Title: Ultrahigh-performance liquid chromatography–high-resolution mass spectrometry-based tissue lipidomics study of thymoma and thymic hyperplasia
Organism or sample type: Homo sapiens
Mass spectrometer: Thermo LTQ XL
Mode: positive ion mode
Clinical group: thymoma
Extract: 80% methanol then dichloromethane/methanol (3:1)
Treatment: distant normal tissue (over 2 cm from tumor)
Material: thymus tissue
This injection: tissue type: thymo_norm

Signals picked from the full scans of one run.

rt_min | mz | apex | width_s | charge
0.56 | 118.086 | 9.6e5 | 5 | 1
0.56 | 174.938 | 7.8e5 | 5 | -
0.56 | 218.211 | 6.1e5 | 5 | 1
0.56 | 116.070 | 5.6e5 | 4 | 1
0.56 | 137.045 | 3.5e5 | 6 | -
0.56 | 226.951 | 3.0e5 | 5 | -
0.56 | 262.237 | 1.8e5 | 4 | 1
0.56 | 365.156 | 1.3e5 | 5 | 1
0.56 | 310.912 | 1.2e5 | 4 | -
0.57 | 166.086 | 6.2e5 | 6 | 1
0.57 | 169.076 | 5.8e5 | 4 | 1
0.57 | 147.076 | 2.0e5 | 8 | -
0.57 | 290.269 | 1.5e5 | 5 | -
0.59 | 425.136 | 1.2e6 | 4 | 1
0.59 | 246.243 | 6.0e5 | 5 | 1
0.59 | 409.161 | 2.9e5 | 4 | 1
0.59 | 100.075 | 2.6e5 | 7 | -
0.59 | 106.950 | 1.4e5 | 4 | -
0.60 | 437.193 | 1.7e6 | 5 | 1
0.60 | 132.102 | 1.2e6 | 6 | 1
0.60 | 404.206 | 9.7e5 | 4 | 1
0.60 | 518.310 | 8.0e5 | 5 | 1
0.60 | 839.337 | 2.0e5 | 4 | 1
0.60 | 148.060 | 1.5e5 | 7 | -
0.62 | 453.167 | 6.6e6 | 5 | 1
0.62 | 147.112 | 1.9e5 | 13 | -
0.62 | 175.119 | 1.3e5 | 11 | -
0.63 | 867.373 | 2.6e6 | 4 | 1
0.63 | 476.275 | 2.6e5 | 6 | 1
0.63 | 710.458 | 2.2e5 | 5 | 1
0.65 | 432.238 | 1.4e7 | 7 | 1
0.65 | 318.300 | 2.2e6 | 6 | 1
0.65 | 415.211 | 2.0e6 | 6 | 1
0.65 | 362.326 | 2.2e5 | 5 | 1
0.65 | 492.270 | 2.0e5 | 5 | 1
0.65 | 846.438 | 1.5e5 | 5 | 1
0.65 | 851.394 | 1.5e5 | 5 | 1
0.66 | 274.274 | 3.9e7 | 7 | 1
0.66 | 688.479 | 2.7e6 | 5 | 1
0.66 | 644.450 | 2.4e5 | 5 | 1
0.68 | 460.269 | 5.4e6 | 9 | 1
0.68 | 230.248 | 9.1e5 | 6 | 1
0.68 | 536.332 | 1.4e5 | 8 | 1
0.69 | 304.299 | 6.2e5 | 5 | 1
0.69 | 518.286 | 3.2e5 | 6 | 1
0.69 | 274.283 | 2.1e5 | 6 | 1
0.72 | 494.286 | 3.1e5 | 5 | 1
0.72 | 294.242 | 1.4e5 | 6 | -
0.74 | 272.259 | 6.4e5 | 7 | 1
0.74 | 238.180 | 1.8e5 | 5 | 1
0.74 | 112.086 | 1.2e5 | 8 | -
0.75 | 302.305 | 2.1e6 | 5 | 1
0.75 | 346.331 | 6.8e5 | 5 | 1
0.77 | 500.276 | 8.8e5 | 6 | 1
0.77 | 280.263 | 2.3e5 | 6 | 1
0.78 | 296.258 | 1.4e6 | 5 | 1
0.78 | 104.106 | 1.1e6 | 4 | -
0.78 | 341.316 | 7.0e5 | 5 | 1
0.78 | 318.240 | 3.1e5 | 5 | 1
0.78 | 518.323 | 2.7e5 | 5 | 1
0.78 | 343.331 | 2.4e5 | 6 | 1
0.78 | 334.214 | 1.2e5 | 5 | 1
0.80 | 476.277 | 8.5e5 | 5 | 1
0.80 | 568.339 | 4.6e5 | 5 | 1
0.80 | 548.273 | 1.4e5 | 5 | 1
0.81 | 526.292 | 5.5e6 | 5 | 1
0.81 | 368.425 | 9.0e5 | 5 | 1
0.81 | 468.308 | 3.0e5 | 5 | 1
0.83 | 544.339 | 5.5e6 | 6 | 1
0.83 | 494.324 | 1.7e6 | 5 | 1
0.83 | 524.273 | 3.0e5 | 4 | 1
0.83 | 1027.575 | 2.2e5 | 4 | 1
0.83 | 542.320 | 1.5e5 | 5 | 1
0.84 | 1003.579 | 1.3e6 | 4 | 1
0.84 | 452.277 | 1.1e6 | 6 | 1
0.84 | 528.161 | 5.2e5 | 5 | 1
0.84 | 298.274 | 2.1e5 | 7 | 1
0.84 | 532.154 | 1.1e5 | 5 | 1
0.86 | 502.292 | 2.0e7 | 6 | 1
0.86 | 520.339 | 1.5e7 | 6 | 1
0.86 | 1021.623 | 3.7e5 | 4 | 1
0.86 | 324.289 | 3.4e5 | 6 | 1
0.86 | 298.347 | 3.0e5 | 4 | 1
0.86 | 478.279 | 2.0e5 | 6 | 1
0.86 | 284.331 | 1.8e5 | 4 | 1
0.86 | 478.308 | 1.6e5 | 7 | 1
0.86 | 570.353 | 1.4e5 | 6 | 1
0.86 | 374.362 | 1.1e5 | 4 | 1
0.87 | 979.580 | 2.0e6 | 4 | 1
0.87 | 997.623 | 2.6e5 | 5 | 1
0.89 | 478.292 | 2.2e7 | 6 | 1
0.89 | 528.307 | 1.9e6 | 7 | 1
0.89 | 955.579 | 1.1e6 | 4 | 1
0.89 | 330.336 | 9.0e5 | 5 | 1
0.89 | 1005.588 | 1.5e5 | 6 | 1
0.90 | 546.354 | 1.1e6 | 5 | 1
0.90 | 356.351 | 2.5e5 | 4 | 1
0.92 | 504.307 | 2.5e6 | 5 | 1
0.92 | 524.296 | 5.2e5 | 5 | 1
0.93 | 572.369 | 2.2e5 | 4 | 1
0.95 | 706.463 | 1.7e5 | 5 | 1
0.96 | 496.339 | 1.2e7 | 7 | 1
0.96 | 530.322 | 3.2e6 | 6 | 1
0.96 | 300.289 | 3.7e5 | 5 | 1
0.96 | 594.375 | 3.6e5 | 8 | 1
0.96 | 652.416 | 1.4e5 | 5 | 1
0.98 | 522.354 | 1.4e7 | 7 | 1
0.98 | 326.305 | 4.5e5 | 6 | 1
0.99 | 454.292 | 1.1e6 | 7 | 1
0.99 | 666.433 | 9.4e5 | 5 | 1
0.99 | 704.448 | 4.5e5 | 5 | 1
0.99 | 1001.654 | 1.8e5 | 5 | 1
0.99 | 975.638 | 1.5e5 | 4 | 1
0.99 | 1009.622 | 1.0e5 | 4 | 1
1.01 | 480.308 | 1.6e7 | 7 | 1
1.01 | 959.609 | 6.7e5 | 4 | 1
1.01 | 548.370 | 5.0e5 | 6 | 1
1.02 | 326.378 | 1.0e6 | 5 | 1
1.02 | 636.422 | 5.9e5 | 6 | 1
1.02 | 463.377 | 2.4e5 | 5 | 1
1.04 | 506.323 | 7.0e5 | 6 | 1
1.04 | 662.437 | 1.7e5 | 5 | 1
1.05 | 358.368 | 1.3e6 | 5 | 1
1.07 | 650.439 | 2.3e6 | 7 | 1
1.08 | 280.263 | 5.5e5 | 7 | 1
1.08 | 559.518 | 2.4e5 | 6 | 1
1.10 | 676.454 | 4.3e5 | 6 | 1
1.10 | 121.122 | 1.2e5 | 53 | -
1.11 | 808.570 | 8.2e5 | 6 | 1
1.11 | 526.312 | 3.0e5 | 7 | 1
1.11 | 824.563 | 2.8e5 | 6 | 1
1.13 | 806.553 | 2.6e5 | 7 | 1
1.14 | 822.547 | 1.6e5 | 7 | 1
1.14 | 638.401 | 1.2e5 | 5 | 1
1.16 | 460.268 | 1.5e5 | 7 | 1
1.16 | 399.368 | 1.5e5 | 4 | 1
1.16 | 376.293 | 1.1e5 | 7 | 1
1.17 | 354.311 | 6.6e5 | 7 | 1
1.17 | 804.537 | 1.9e5 | 11 | 1
1.19 | 622.407 | 2.9e5 | 6 | 1
1.19 | 432.237 | 1.8e5 | 15 | -
1.19 | 102.127 | 1.7e5 | 24 | -
1.22 | 537.534 | 3.6e5 | 5 | 1
1.22 | 256.263 | 2.8e5 | 6 | 1
1.22 | 275.277 | 1.1e5 | 15 | -
1.24 | 524.370 | 2.1e6 | 8 | 1
1.24 | 508.338 | 2.5e5 | 9 | 1
1.25 | 694.464 | 2.0e5 | 7 | 1
1.27 | 282.279 | 2.2e6 | 9 | 1
1.27 | 563.550 | 2.2e6 | 8 | 1
1.27 | 299.305 | 3.4e5 | 9 | 1
1.27 | 304.261 | 2.4e5 | 8 | 1
1.30 | 482.323 | 1.2e6 | 7 | 1
1.33 | 664.454 | 1.8e5 | 7 | 1
1.40 | 786.527 | 1.2e5 | 8 | 1
1.43 | 678.470 | 7.4e5 | 8 | 1
1.53 | 836.601 | 3.2e5 | 8 | 1
1.53 | 102.127 | 2.0e5 | 9 | -
1.58 | 102.127 | 2.2e5 | 6 | -
1.60 | 806.554 | 5.6e5 | 12 | 1
1.60 | 118.086 | 1.2e5 | 21 | -
1.68 | 102.127 | 2.2e5 | 18 | -
1.72 | 790.559 | 5.8e5 | 12 | 1
1.72 | 788.544 | 5.7e5 | 10 | 1
1.77 | 567.581 | 2.7e5 | 5 | 1
1.79 | 284.295 | 3.2e5 | 6 | 1
1.80 | 310.310 | 5.5e5 | 7 | 1
1.80 | 593.597 | 4.5e5 | 6 | 1
1.82 | 619.613 | 3.4e5 | 6 | 1
1.84 | 391.283 | 1.2e5 | 22 | 1
1.87 | 456.440 | 2.0e5 | 7 | 1
1.87 | 132.101 | 1.2e5 | 8 | -
1.89 | 102.127 | 2.1e5 | 12 | -
1.94 | 367.335 | 1.2e5 | 7 | 1
2.00 | 814.558 | 1.1e5 | 9 | 1
2.03 | 770.667 | 1.2e5 | 7 | 1
2.05 | 102.127 | 1.7e5 | 7 | -
2.05 | 368.424 | 1.6e5 | 8 | 1
2.10 | 118.086 | 1.1e5 | 4 | -
2.12 | 177.033 | 1.1e5 | 4 | -
2.17 | 102.127 | 2.5e5 | 11 | -
2.23 | 102.127 | 2.5e5 | 3 | -
2.23 | 177.033 | 1.1e5 | 16 | -
2.34 | 102.127 | 2.6e5 | 8 | -
2.37 | 118.086 | 1.1e5 | 20 | -
2.39 | 132.101 | 1.2e5 | 14 | -
2.46 | 102.127 | 2.6e5 | 6 | -
2.50 | 102.127 | 2.5e5 | 4 | -
2.52 | 118.086 | 1.1e5 | 15 | -
2.52 | 132.101 | 1.1e5 | 22 | -
2.56 | 102.127 | 2.7e5 | 5 | -
2.61 | 102.127 | 2.6e5 | 4 | -
2.61 | 788.543 | 1.3e5 | 10 | 1
2.65 | 102.127 | 2.5e5 | 4 | -
2.70 | 790.559 | 2.9e5 | 19 | 1
2.79 | 774.563 | 6.8e5 | 11 | 1
2.79 | 834.585 | 1.7e5 | 21 | 1
2.86 | 772.549 | 9.6e5 | 11 | 1
2.88 | 800.579 | 1.2e5 | 11 | 1
2.92 | 484.471 | 1.9e5 | 11 | 1
2.93 | 338.341 | 1.2e5 | 9 | 1
2.97 | 816.575 | 2.2e5 | 12 | 1
2.97 | 818.589 | 1.5e5 | 19 | 1
2.97 | 798.564 | 1.4e5 | 12 | 1
2.97 | 132.101 | 1.1e5 | 17 | -
3.08 | 774.564 | 5.0e5 | 11 | 1
3.08 | 118.086 | 1.1e5 | 10 | -
3.10 | 102.127 | 2.7e5 | 22 | -
3.15 | 177.033 | 1.1e5 | 23 | -
3.17 | 118.086 | 1.1e5 | 7 | -
3.28 | 816.574 | 2.6e5 | 11 | 1
3.29 | 118.086 | 1.1e5 | 13 | -
3.31 | 772.549 | 6.3e5 | 13 | 1
3.46 | 102.127 | 2.6e5 | 11 | -
3.48 | 118.086 | 1.1e5 | 10 | -
3.51 | 102.127 | 2.7e5 | 8 | -
3.51 | 798.563 | 1.2e5 | 16 | 1
3.51 | 177.033 | 1.1e5 | 22 | -
3.57 | 462.393 | 4.6e5 | 10 | 1
3.57 | 417.336 | 1.8e5 | 10 | 1
3.57 | 132.101 | 1.1e5 | 18 | -
3.62 | 118.086 | 1.1e5 | 9 | -
3.66 | 102.127 | 2.9e5 | 12 | -
3.66 | 132.101 | 1.1e5 | 17 | 1
3.68 | 102.127 | 2.9e5 | 3 | -
3.81 | 102.127 | 2.7e5 | 4 | -
3.84 | 102.127 | 2.9e5 | 10 | -
3.94 | 118.086 | 1.1e5 | 12 | -
3.99 | 698.498 | 1.7e5 | 8 | 1
3.99 | 177.033 | 1.1e5 | 5 | -
4.01 | 792.574 | 1.1e5 | 9 | 1
4.03 | 776.579 | 2.2e5 | 11 | 1
4.05 | 102.127 | 2.7e5 | 4 | -
4.08 | 774.564 | 3.9e5 | 16 | 1
4.08 | 102.127 | 2.6e5 | 13 | -
4.14 | 448.389 | 1.6e5 | 8 | 1
4.15 | 492.440 | 1.1e5 | 8 | 1
4.17 | 429.372 | 1.7e6 | 8 | 1
4.17 | 447.382 | 1.6e5 | 6 | -
4.17 | 391.284 | 1.4e5 | 14 | 1
4.26 | 476.409 | 3.2e6 | 9 | 1
4.26 | 431.351 | 3.0e6 | 8 | 1
4.27 | 102.127 | 2.5e5 | 6 | -
4.27 | 504.440 | 1.7e5 | 8 | 1
4.34 | 802.595 | 4.3e5 | 8 | 1
4.34 | 132.101 | 1.1e5 | 7 | -
4.34 | 177.033 | 1.1e5 | 28 | -
4.36 | 102.127 | 2.8e5 | 9 | -
4.36 | 118.086 | 1.1e5 | 24 | -
4.41 | 800.580 | 6.7e5 | 10 | 1
4.41 | 818.590 | 1.7e5 | 16 | 1
4.43 | 512.503 | 2.7e6 | 9 | 1
4.52 | 132.101 | 1.1e5 | 5 | -
4.53 | 102.127 | 3.0e5 | 11 | -
4.53 | 538.518 | 1.4e5 | 9 | 1
4.59 | 802.595 | 3.4e5 | 9 | 1
4.64 | 102.127 | 2.9e5 | 3 | 1
4.71 | 102.127 | 3.0e5 | 4 | 1
4.75 | 102.127 | 3.0e5 | 8 | -
4.77 | 800.580 | 5.1e5 | 12 | 1
4.80 | 544.456 | 1.2e5 | 9 | 1
4.82 | 780.553 | 1.0e5 | 8 | 1
4.86 | 102.127 | 3.1e5 | 10 | -
4.86 | 118.086 | 1.1e5 | 18 | -
4.87 | 177.033 | 1.1e5 | 23 | -
4.87 | 132.101 | 1.1e5 | 11 | -
4.93 | 102.127 | 2.8e5 | 5 | -
4.96 | 675.543 | 1.5e6 | 10 | 1
5.11 | 830.569 | 1.9e5 | 13 | 1
5.12 | 701.559 | 2.1e6 | 10 | 1
5.12 | 118.086 | 1.1e5 | 9 | -
5.16 | 102.127 | 2.8e5 | 7 | -
5.18 | 102.127 | 2.8e5 | 10 | -
5.27 | 102.127 | 3.0e5 | 6 | -
5.34 | 102.127 | 3.2e5 | 7 | -
5.39 | 1153.720 | 1.6e5 | 5 | 1
5.44 | 730.538 | 1.4e6 | 8 | 1
5.44 | 826.594 | 1.4e5 | 9 | 1
5.46 | 802.595 | 2.2e5 | 10 | 1
5.46 | 536.502 | 2.1e5 | 8 | 1
5.46 | 118.086 | 1.2e5 | 8 | -
5.51 | 677.558 | 2.0e5 | 12 | 1
5.53 | 311.013 | 1.8e5 | 12 | 1
5.54 | 237.091 | 2.1e5 | 269 | 1
5.54 | 177.033 | 1.6e5 | 36 | -
5.56 | 756.554 | 4.0e6 | 12 | 1
5.56 | 806.570 | 3.6e6 | 12 | 1
5.56 | 121.122 | 1.1e5 | 24 | -
5.59 | 102.127 | 3.8e5 | 11 | -
5.59 | 832.583 | 1.2e5 | 8 | 1
5.61 | 118.086 | 1.2e5 | 15 | -
5.61 | 132.101 | 1.1e5 | 24 | -
5.61 | 827.661 | 1.1e5 | 9 | 1
5.66 | 780.554 | 1.6e6 | 9 | 1
5.66 | 102.127 | 3.7e5 | 4 | -
5.72 | 689.559 | 2.2e6 | 10 | 1
5.72 | 102.127 | 3.1e5 | 19 | -
5.74 | 876.561 | 1.5e6 | 9 | 1
5.77 | 118.086 | 1.1e5 | 7 | -
5.82 | 902.575 | 5.7e5 | 10 | 1
5.84 | 782.570 | 4.5e6 | 11 | 1
5.92 | 118.086 | 1.1e5 | 8 | -
5.92 | 121.122 | 1.0e5 | 7 | -
5.94 | 540.534 | 2.3e6 | 10 | 1
5.94 | 764.521 | 1.1e5 | 9 | 1
5.94 | 132.101 | 1.1e5 | 8 | -
5.99 | 852.560 | 3.8e5 | 10 | 1
6.04 | 102.127 | 2.8e5 | 6 | -
6.06 | 132.101 | 1.1e5 | 4 | -
6.11 | 878.575 | 4.3e5 | 11 | 1
6.11 | 536.164 | 3.3e5 | 11 | 1
6.11 | 102.127 | 2.8e5 | 8 | -
6.11 | 719.569 | 2.2e5 | 9 | 1
6.20 | 102.127 | 2.6e5 | 8 | -
6.22 | 760.512 | 3.1e5 | 14 | 1
6.25 | 744.554 | 3.4e5 | 10 | 1
6.25 | 740.522 | 1.9e5 | 9 | 1
6.30 | 806.570 | 4.3e6 | 10 | 1
6.30 | 102.127 | 2.8e5 | 11 | -
6.34 | 102.127 | 2.4e5 | 7 | -
6.37 | 832.584 | 4.9e5 | 13 | 1
6.39 | 118.086 | 1.0e5 | 3 | -
6.42 | 102.127 | 2.9e5 | 13 | -
6.61 | 703.597 | 1.9e5 | 7 | 1
6.61 | 703.549 | 1.8e5 | 8 | 1
6.64 | 703.576 | 3.2e7 | 14 | 1
6.64 | 706.538 | 2.5e6 | 12 | 1
6.67 | 703.606 | 1.7e5 | 10 | 1
6.71 | 703.543 | 1.3e5 | 16 | -
6.74 | 764.522 | 5.6e5 | 9 | 1
6.74 | 862.622 | 1.6e5 | 9 | 1
6.78 | 782.597 | 1.5e5 | 11 | -
6.81 | 732.554 | 1.2e7 | 13 | 1
6.82 | 782.570 | 1.9e7 | 11 | 1
6.82 | 102.127 | 1.3e5 | 5 | -
6.84 | 729.592 | 1.3e6 | 11 | 1
6.84 | 790.535 | 1.3e5 | 12 | 1
6.90 | 121.122 | 1.3e5 | 34 | -
6.91 | 808.585 | 4.9e6 | 13 | 1
6.91 | 102.127 | 1.7e5 | 8 | -
6.99 | 102.127 | 2.1e5 | 10 | -
7.12 | 758.594 | 5.1e5 | 5 | 1
7.12 | 758.539 | 4.7e5 | 6 | 1
7.12 | 834.598 | 2.8e5 | 13 | 1
7.12 | 759.538 | 2.1e5 | 7 | 1
7.12 | 168.573 | 1.2e5 | 4 | -
7.16 | 758.570 | 6.3e7 | 13 | 1
7.16 | 168.462 | 1.7e5 | 8 | -
7.16 | 168.573 | 1.5e5 | 5 | -
7.21 | 758.602 | 3.5e5 | 11 | -
7.22 | 758.612 | 2.1e5 | 13 | -
7.22 | 759.538 | 1.3e5 | 9 | 1
7.24 | 836.541 | 2.9e5 | 18 | 1
7.24 | 758.622 | 1.2e5 | 16 | -
7.25 | 758.600 | 3.6e5 | 9 | 1
7.27 | 700.571 | 1.9e5 | 9 | -
7.31 | 784.584 | 1.6e7 | 12 | 1
7.31 | 690.506 | 2.0e5 | 10 | 1
7.33 | 740.524 | 2.1e6 | 10 | 1
7.34 | 121.122 | 1.4e5 | 50 | -
7.42 | 705.591 | 5.3e6 | 14 | 1
7.42 | 766.538 | 1.1e6 | 11 | 1
7.42 | 102.127 | 1.8e5 | 5 | -
7.43 | 132.101 | 1.1e5 | 19 | -
7.47 | 102.127 | 1.8e5 | 7 | -
7.47 | 854.573 | 1.1e5 | 12 | 1
7.50 | 100.512 | 1.9e5 | 5 | -
7.56 | 904.592 | 3.5e6 | 14 | 1
7.56 | 102.127 | 1.8e5 | 6 | -
7.56 | 100.623 | 1.0e5 | 12 | -
7.58 | 132.101 | 1.1e5 | 11 | -
7.59 | 808.585 | 8.4e5 | 18 | 1
7.64 | 100.512 | 1.5e5 | 7 | -
7.66 | 720.553 | 7.2e5 | 13 | 1
7.69 | 784.586 | 9.8e6 | 15 | 1
7.69 | 717.589 | 9.3e5 | 13 | 1
7.70 | 716.523 | 3.4e6 | 13 | 1
7.70 | 102.127 | 1.5e5 | 6 | -
7.78 | 762.528 | 4.0e5 | 20 | 1
7.80 | 810.600 | 1.9e6 | 30 | 1
7.83 | 742.539 | 1.8e6 | 12 | 1
7.83 | 746.570 | 1.0e6 | 13 | 1
7.85 | 812.543 | 8.2e5 | 17 | 1
7.85 | 102.127 | 2.0e5 | 17 | -
7.85 | 838.557 | 1.5e5 | 15 | 1
7.85 | 132.101 | 1.2e5 | 14 | -
7.86 | 796.584 | 3.8e5 | 11 | 1
7.88 | 774.600 | 3.7e5 | 12 | 1
7.89 | 118.086 | 1.1e5 | 58 | -
7.91 | 880.591 | 4.2e5 | 12 | 1
7.91 | 121.122 | 1.1e5 | 6 | -
7.96 | 610.183 | 6.3e5 | 12 | 1
7.98 | 102.127 | 2.4e5 | 14 | -
7.99 | 568.565 | 5.3e5 | 12 | 1
8.03 | 132.101 | 1.1e5 | 17 | 1
8.06 | 768.590 | 1.5e6 | 14 | 1
8.06 | 102.127 | 2.1e5 | 5 | -
8.06 | 718.574 | 2.0e5 | 15 | 1
8.07 | 756.554 | 2.7e5 | 12 | 1
8.11 | 794.606 | 1.5e6 | 14 | 1
